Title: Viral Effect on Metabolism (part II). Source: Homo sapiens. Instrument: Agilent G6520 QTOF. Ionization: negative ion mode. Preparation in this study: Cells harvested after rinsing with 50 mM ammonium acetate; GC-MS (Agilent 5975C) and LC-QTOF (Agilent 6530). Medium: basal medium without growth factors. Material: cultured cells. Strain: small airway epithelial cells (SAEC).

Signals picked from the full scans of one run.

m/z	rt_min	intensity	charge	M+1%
244.985	11.17	1.6e3	-	-
120.035	11.18	3.0e3	-	-
286.915	11.18	2.4e3	-	-
391.243	11.18	2.2e3	-	-
531.284	11.18	2.0e3	-	-
269.244	11.18	1.7e3	-	-
194.059	11.22	1.6e3	-	-
217.092	11.23	2.2e3	-	-
347.207	11.23	2.0e3	-	-
430.971	11.23	1.8e3	-	-
302.947	11.25	2.4e3	-	-
173.103	11.25	2.0e3	-	-
232.921	11.25	1.9e3	-	-
318.149	11.25	1.8e3	-	-
262.956	11.27	5.2e3	-	-
344.963	11.27	3.7e3	-	-
201.025	11.27	2.1e3	-	-
377.189	11.27	1.7e3	-	-
497.274	11.27	1.7e3	-	-
194.942	11.28	4.4e3	-	-
217.087	11.28	2.3e3	-	-
176.931	11.28	2.0e3	-	-
474.269	11.28	1.9e3	-	-
238.902	11.28	1.8e3	-	-
495.284	11.28	1.7e3	-	-
205.055	11.30	3.4e3	-	-
334.146	11.30	2.0e3	-	-
360.932	11.30	1.9e3	-	-
296.940	11.30	1.8e3	-	-
310.879	11.32	3.3e3	-	-
476.322	11.32	1.8e3	-	-
301.092	11.32	1.7e3	-	-
538.320	11.32	1.6e3	-	-
291.097	11.33	2.8e3	-	-
220.944	11.33	2.6e3	-	-
262.078	11.33	2.1e3	-	-
269.245	11.33	1.8e3	-	-
194.058	11.33	1.7e3	-	-
540.313	11.33	1.7e3	-	-
156.954	11.35	2.9e3	-	-
286.970	11.35	1.9e3	-	-
201.028	11.37	2.1e3	-	-
185.092	11.37	1.9e3	-	-
235.045	11.38	4.0e3	-	-
320.996	11.38	2.3e3	-	-
214.941	11.40	3.7e3	-	-
983.998	11.40	1.9e3	-	-
194.985	11.40	1.9e3	-	-
309.089	11.40	1.7e3	-	-
248.052	11.42	2.0e3	-	-
195.048	11.42	1.8e3	-	-
491.284	11.42	1.6e3	-	-
287.229	11.45	2.5e3	-	-
361.193	11.45	1.6e3	-	-
473.277	11.47	2.5e3	-	-
529.286	11.48	2.8e3	-	-
531.292	11.48	2.4e3	-	-
326.852	11.48	2.3e3	-	-
352.867	11.48	2.1e3	-	-
296.946	11.48	2.1e3	-	-
492.293	11.48	1.7e3	-	-
344.968	11.50	3.6e3	-	-
365.235	11.50	3.1e3	-	-
305.034	11.50	3.0e3	-	-
330.982	11.50	3.0e3	-	-
474.264	11.50	2.1e3	-	-
376.965	11.50	1.8e3	-	-
165.025	11.52	1.7e3	-	-
325.193	11.53	2.4e3	-	-
323.204	11.53	2.3e3	-	-
374.918	11.53	1.8e3	-	-
295.182	11.53	1.8e3	-	-
260.883	11.55	2.2e3	-	-
460.293	11.55	2.1e3	-	-
235.109	11.55	1.9e3	-	-
273.022	11.57	3.3e3	-	-
311.174	11.57	2.4e3	-	-
271.028	11.57	2.4e3	-	-
365.110	11.57	1.9e3	-	-
94.982	11.58	3.7e3	-	-
174.957	11.58	2.8e3	-	-
144.993	11.58	1.7e3	-	-
501.273	11.58	1.7e3	-	-
275.045	11.58	1.7e3	-	-
201.027	11.60	2.1e3	-	-
278.932	11.60	2.0e3	-	-
238.906	11.60	1.7e3	-	-
276.052	11.60	1.6e3	-	-
380.985	11.62	2.1e3	-	-
609.360	11.62	1.9e3	-	-
420.252	11.62	1.7e3	-	-
404.229	11.62	1.7e3	-	-
357.221	11.63	3.4e3	-	-
174.956	11.63	2.6e3	-	-
310.881	11.63	2.2e3	-	-
273.019	11.67	3.0e3	-	-
263.103	11.67	2.1e3	-	-
286.047	11.67	1.7e3	-	-
270.933	11.68	2.9e3	-	-
275.105	11.68	2.8e3	-	-
